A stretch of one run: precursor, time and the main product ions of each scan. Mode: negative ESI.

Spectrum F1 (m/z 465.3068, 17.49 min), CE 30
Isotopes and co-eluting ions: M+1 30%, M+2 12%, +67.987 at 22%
[52.2147, 14]|[58.6235, 13]|[59.0136, 100]|[117.2224, 13]|[158.3945, 13]|[405.2880, 34]

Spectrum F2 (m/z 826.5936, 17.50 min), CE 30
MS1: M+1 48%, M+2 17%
[158.9745, 12]|[165.9234, 10]|[281.2487, 100]|[295.2636, 52]|[298.1317, 10]|[455.2575, 13]|[480.3530, 13]|[744.5910, 41]|
[745.5800, 12]

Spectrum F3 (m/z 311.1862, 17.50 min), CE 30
[267.1969, 100]

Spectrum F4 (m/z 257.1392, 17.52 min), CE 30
[153.0913, 50]|[257.1395, 100]

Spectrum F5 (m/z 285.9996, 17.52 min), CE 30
[59.0138, 100]|[74.0370, 17]|[78.0655, 18]|[95.0570, 16]|[188.9910, 16]|[225.9830, 19]

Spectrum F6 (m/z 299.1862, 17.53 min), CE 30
[59.0139, 71]|[87.0087, 21]|[148.1483, 19]|[217.0028, 100]|[299.1905, 62]

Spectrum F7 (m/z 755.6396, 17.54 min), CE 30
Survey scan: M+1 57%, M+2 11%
[100.9350, 86]|[109.6824, 93]|[120.2314, 81]|[295.2638, 100]

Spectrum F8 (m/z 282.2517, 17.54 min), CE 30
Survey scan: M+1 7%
[61.0186, 7]|[201.0260, 8]|[282.2525, 100]

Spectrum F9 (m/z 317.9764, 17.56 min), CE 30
[59.0139, 100]|[87.0087, 30]|[235.9744, 55]

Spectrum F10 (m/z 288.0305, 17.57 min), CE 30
[59.0138, 100]|[185.9621, 5]|[203.9730, 13]|[227.9728, 15]|[228.9808, 5]

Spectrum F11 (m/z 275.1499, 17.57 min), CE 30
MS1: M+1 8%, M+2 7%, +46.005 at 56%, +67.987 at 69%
[59.0138, 63]|[103.2100, 31]|[275.1516, 100]

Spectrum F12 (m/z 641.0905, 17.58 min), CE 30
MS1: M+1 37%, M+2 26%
[96.9921, 64]|[101.5009, 50]|[107.2334, 62]|[131.7595, 59]|[144.3648, 52]|[173.0251, 100]

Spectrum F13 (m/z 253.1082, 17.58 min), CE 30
[111.1152, 24]|[171.1045, 34]|[209.1549, 100]

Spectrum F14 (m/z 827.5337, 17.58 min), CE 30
[100.9336, 4]|[122.0874, 2]|[266.8248, 2]|[267.8989, 2]|[295.2640, 100]|[295.3073, 3]|[296.2675, 79]|[297.2736, 3]|
[448.3223, 3]|[449.3235, 4]|[466.3326, 7]|[467.3355, 7]|[468.3233, 2]|[744.5964, 5]|[745.5960, 49]|[746.6029, 3]

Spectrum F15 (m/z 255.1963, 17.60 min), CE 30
[172.9567, 7]|[255.1973, 100]

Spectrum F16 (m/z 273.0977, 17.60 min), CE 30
[59.0139, 95]|[87.0085, 49]|[102.0706, 23]|[213.0763, 100]|[273.1006, 50]

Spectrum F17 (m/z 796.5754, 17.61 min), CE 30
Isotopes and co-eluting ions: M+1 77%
[100.9333, 100]|[158.9754, 76]|[381.1725, 11]|[530.4262, 12]|[568.1047, 13]|[729.6436, 12]

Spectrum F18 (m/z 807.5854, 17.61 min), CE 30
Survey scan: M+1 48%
[90.8843, 10]|[158.9749, 11]|[169.2121, 10]|[188.9001, 8]|[295.2643, 100]|[296.2656, 11]|[356.9475, 9]|[744.5955, 15]

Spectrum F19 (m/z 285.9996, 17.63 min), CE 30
[59.0138, 100]|[248.0456, 19]

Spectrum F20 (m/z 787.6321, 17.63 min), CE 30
[106.0964, 4]|[140.0115, 46]|[263.1585, 5]|[272.7161, 4]|[281.2502, 18]|[282.2527, 9]|[296.2661, 7]|[316.9622, 5]|
[361.1327, 100]|[362.1375, 16]|[473.1535, 4]|[787.6306, 62]

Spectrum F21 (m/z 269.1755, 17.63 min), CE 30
[59.0136, 72]|[72.9932, 71]|[137.0982, 54]|[269.1772, 100]

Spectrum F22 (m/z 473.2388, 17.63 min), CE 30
[59.0138, 100]|[61.9883, 29]|[143.0721, 30]|[390.6537, 26]

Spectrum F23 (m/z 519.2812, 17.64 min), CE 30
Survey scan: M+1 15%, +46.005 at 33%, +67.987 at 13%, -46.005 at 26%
[59.0139, 100]|[72.2730, 56]|[76.8005, 53]|[100.9337, 61]|[115.2422, 54]|[155.7636, 65]|[211.0461, 61]|[269.4719, 59]

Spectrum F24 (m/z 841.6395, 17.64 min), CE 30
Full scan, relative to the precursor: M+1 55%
[184.5697, 56]|[233.8345, 45]|[246.1334, 44]|[295.2636, 100]|[311.4471, 47]

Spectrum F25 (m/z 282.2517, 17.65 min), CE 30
[72.9800, 7]|[78.9862, 6]|[201.0260, 8]|[282.2520, 100]

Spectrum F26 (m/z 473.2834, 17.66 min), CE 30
[59.0139, 37]|[74.9705, 10]|[302.3729, 11]|[416.3662, 10]|[473.2830, 100]

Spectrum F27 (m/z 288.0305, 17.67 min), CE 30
[59.0138, 100]|[185.9622, 5]|[203.9729, 11]|[227.9731, 15]|[228.9806, 4]

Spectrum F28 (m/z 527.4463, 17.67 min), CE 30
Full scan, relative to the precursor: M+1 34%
[59.0138, 10]|[61.9882, 9]|[121.0304, 6]|[353.9290, 5]|[527.4460, 100]

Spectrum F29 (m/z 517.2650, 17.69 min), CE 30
[59.0138, 100]|[71.0534, 52]|[94.0590, 49]|[96.9859, 62]|[153.9664, 51]

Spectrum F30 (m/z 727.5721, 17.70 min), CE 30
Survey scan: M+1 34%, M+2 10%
[100.9337, 13]|[244.7945, 9]|[252.8388, 9]|[255.2334, 30]|[281.2480, 21]|[283.2646, 51]|[426.3890, 13]|[631.0788, 11]|
[668.6230, 100]|[689.7426, 11]

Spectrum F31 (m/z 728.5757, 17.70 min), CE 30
[121.0291, 19]|[136.8363, 3]|[253.2176, 4]|[255.2015, 5]|[255.2313, 4]|[281.2478, 17]|[383.3535, 17]|[426.3958, 8]|
[438.3978, 9]|[521.9327, 3]|[635.9374, 3]|[668.6201, 100]|[669.6234, 11]

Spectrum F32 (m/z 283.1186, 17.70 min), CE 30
[201.0264, 100]

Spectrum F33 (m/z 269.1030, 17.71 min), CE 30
[223.1314, 100]

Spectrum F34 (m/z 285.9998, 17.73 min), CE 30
[59.0138, 100]|[97.8717, 19]|[275.9246, 22]

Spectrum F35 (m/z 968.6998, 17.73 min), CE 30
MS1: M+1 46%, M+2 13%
[141.0169, 100]|[646.6096, 31]|[826.6779, 47]|[848.6559, 37]

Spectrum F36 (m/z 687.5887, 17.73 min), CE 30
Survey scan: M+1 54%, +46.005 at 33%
[78.3924, 90]|[107.9965, 98]|[112.8185, 100]|[117.3992, 87]|[440.3084, 84]

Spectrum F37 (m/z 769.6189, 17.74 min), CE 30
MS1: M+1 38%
[117.1093, 71]|[307.2655, 76]|[326.7470, 92]|[414.6630, 100]

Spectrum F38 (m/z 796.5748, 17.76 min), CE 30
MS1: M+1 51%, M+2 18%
[97.0660, 4]|[100.9335, 100]|[101.9339, 3]|[158.9754, 72]|[159.0665, 6]|[159.9770, 4]

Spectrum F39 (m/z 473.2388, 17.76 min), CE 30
[59.0138, 100]|[249.9220, 31]

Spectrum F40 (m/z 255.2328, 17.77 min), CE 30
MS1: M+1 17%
[173.0454, 1]|[255.2326, 100]

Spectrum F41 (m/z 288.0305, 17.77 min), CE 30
[59.0138, 100]|[185.9632, 4]|[203.9729, 11]|[227.9730, 15]|[228.9814, 4]

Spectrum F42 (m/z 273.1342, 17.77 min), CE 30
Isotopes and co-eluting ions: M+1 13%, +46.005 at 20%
[59.0139, 69]|[87.0088, 42]|[182.9131, 19]|[213.0770, 53]|[273.1325, 100]

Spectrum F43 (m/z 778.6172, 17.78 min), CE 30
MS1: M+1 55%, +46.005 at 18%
[141.0168, 100]|[490.9532, 3]|[534.3314, 3]|[636.5989, 4]

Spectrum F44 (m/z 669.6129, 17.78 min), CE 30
[365.3624, 15]|[366.3646, 14]|[391.8828, 12]|[414.3455, 14]|[608.5882, 21]|[609.5945, 100]

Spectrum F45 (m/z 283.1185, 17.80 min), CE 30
[201.0250, 100]

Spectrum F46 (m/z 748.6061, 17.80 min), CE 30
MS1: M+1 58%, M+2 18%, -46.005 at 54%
[84.9463, 24]|[106.0160, 23]|[112.9998, 25]|[141.0173, 100]|[164.8167, 22]|[194.9644, 22]|[205.9051, 23]|[299.9194, 25]|
[300.0014, 27]|[336.9366, 22]|[344.0644, 25]|[345.1602, 23]|[370.7590, 22]|[581.7766, 24]|[680.5984, 25]|[707.0929, 22]|
[737.1670, 24]|[741.1098, 23]

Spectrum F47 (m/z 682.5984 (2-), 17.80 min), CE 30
[193.7248, 10]|[287.7758, 9]|[301.7713, 10]|[636.5921, 100]|[637.5953, 16]

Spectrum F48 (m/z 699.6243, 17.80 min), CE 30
[91.1287, 6]|[253.2197, 7]|[390.0877, 5]|[395.3759, 6]|[396.3856, 7]|[397.3921, 7]|[409.3843, 7]|[637.5906, 8]|
[638.6020, 15]|[639.6078, 100]

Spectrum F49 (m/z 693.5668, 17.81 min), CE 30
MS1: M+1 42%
[187.1483, 100]|[308.0681, 96]|[494.1666, 95]|[535.9388, 97]

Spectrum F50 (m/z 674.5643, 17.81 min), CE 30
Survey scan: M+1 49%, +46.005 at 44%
[137.2913, 65]|[161.4505, 65]|[165.6364, 57]|[637.5970, 100]

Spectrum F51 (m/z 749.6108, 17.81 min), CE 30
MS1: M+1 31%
[86.5363, 13]|[98.1953, 14]|[112.9853, 100]|[113.2962, 15]|[141.0168, 25]|[148.5652, 13]|[154.7287, 13]

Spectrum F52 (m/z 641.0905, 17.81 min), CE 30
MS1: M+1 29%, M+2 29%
[94.9967, 100]|[102.7685, 43]|[110.3496, 46]|[141.2644, 57]|[158.9759, 48]|[220.4619, 53]

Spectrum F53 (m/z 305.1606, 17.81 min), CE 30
[59.0138, 63]|[71.9571, 8]|[141.0168, 100]|[198.9657, 8]

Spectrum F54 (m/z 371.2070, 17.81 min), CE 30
[59.0139, 100]|[87.0088, 29]|[87.0556, 25]|[197.0233, 27]|[371.2072, 39]

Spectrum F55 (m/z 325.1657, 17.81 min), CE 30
[323.3845, 100]

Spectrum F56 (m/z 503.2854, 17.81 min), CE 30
[59.0140, 100]|[61.9882, 61]|[70.0790, 52]|[72.9772, 50]

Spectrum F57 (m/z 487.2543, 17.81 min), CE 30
[59.0140, 100]|[71.9908, 42]|[81.9245, 37]|[112.9862, 33]|[135.1013, 33]|[175.8901, 32]|[199.1624, 33]|[367.8282, 32]

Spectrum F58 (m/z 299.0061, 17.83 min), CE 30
[59.0139, 52]|[97.0660, 22]|[217.0013, 100]|[266.1329, 18]

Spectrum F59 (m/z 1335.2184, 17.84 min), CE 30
[140.8454, 86]|[263.3051, 85]|[416.2314, 82]|[553.6636, 87]|[1311.2897, 100]

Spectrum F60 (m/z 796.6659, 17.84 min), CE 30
[97.0662, 5]|[100.9334, 100]|[101.9336, 4]|[103.0251, 3]|[127.0013, 4]|[127.0404, 4]|[158.9753, 68]|[159.0665, 6]|
[209.0578, 3]|[565.5247, 4]

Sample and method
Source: Caenorhabditis elegans
MS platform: Thermo Orbitrap ID-X Tribrid
Medium: NGM plates with OP50, 51 mM NaCl
Method: negative mode lipidomics, C18
Time: day 1 adult
Genotype: osm-8(dr170) mutant
Material: whole worms (day 1 adults)
Sample: sample source: C.Elegans tissue
Study: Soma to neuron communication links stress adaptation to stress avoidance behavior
